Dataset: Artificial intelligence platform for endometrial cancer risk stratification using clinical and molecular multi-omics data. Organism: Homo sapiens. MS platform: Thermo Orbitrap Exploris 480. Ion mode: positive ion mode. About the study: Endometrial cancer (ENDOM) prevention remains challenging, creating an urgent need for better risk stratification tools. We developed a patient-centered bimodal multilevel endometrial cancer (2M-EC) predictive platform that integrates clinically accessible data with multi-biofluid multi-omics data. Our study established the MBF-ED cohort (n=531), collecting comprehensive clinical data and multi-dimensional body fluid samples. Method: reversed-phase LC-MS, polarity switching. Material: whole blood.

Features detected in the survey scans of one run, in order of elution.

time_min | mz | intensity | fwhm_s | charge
5.27 | 406.151 | 6.6e5 | 5 | -
5.28 | 79.018 | 3.0e6 | 7 | -
5.28 | 300.217 | 9.3e5 | 5 | -
5.28 | 589.302 | 9.1e5 | 4 | 1
5.29 | 74.060 | 5.4e6 | 3 | -
5.31 | 302.103 | 3.3e6 | 4 | 1
5.31 | 341.111 | 1.9e6 | 4 | 1
5.31 | 718.867 | 1.1e6 | 5 | 2
5.31 | 567.278 | 8.7e5 | 4 | 1
5.31 | 363.093 | 5.9e5 | 4 | -
5.31 | 729.858 | 4.3e5 | 3 | 2
5.33 | 82.537 | 2.3e6 | 6 | -
5.33 | 301.076 | 1.8e6 | 4 | 1
5.34 | 220.035 | 3.6e6 | 4 | 1
5.34 | 176.071 | 1.1e6 | 4 | -
5.34 | 130.065 | 7.1e5 | 4 | -
5.36 | 98.975 | 4.5e6 | 6 | -
5.36 | 119.126 | 1.5e6 | 7 | -
5.36 | 349.129 | 1.1e6 | 4 | -
5.36 | 351.195 | 6.3e5 | 4 | -
5.36 | 345.097 | 5.8e5 | 3 | -
5.36 | 483.146 | 4.8e5 | 7 | 1
5.38 | 104.992 | 2.3e6 | 6 | -
5.38 | 587.244 | 1.5e6 | 7 | 1
5.38 | 72.081 | 1.5e6 | 62 | -
5.38 | 233.079 | 1.3e6 | 4 | -
5.38 | 76.076 | 1.2e6 | 45 | -
5.38 | 149.060 | 7.4e5 | 3 | -
5.39 | 74.060 | 6.0e6 | 5 | -
5.39 | 203.066 | 4.2e5 | 4 | -
5.40 | 363.217 | 1.5e6 | 3 | 1
5.40 | 333.144 | 6.1e5 | 3 | -
5.41 | 367.140 | 3.6e6 | 4 | 1
5.41 | 317.189 | 2.2e6 | 4 | 1
5.41 | 193.131 | 2.1e6 | 3 | -
5.41 | 76.076 | 1.4e6 | 6 | -
5.41 | 89.071 | 1.1e6 | 4 | -
5.41 | 167.008 | 1.0e6 | 15 | -
5.41 | 389.122 | 7.9e5 | 7 | 1
5.41 | 220.028 | 7.3e5 | 15 | -
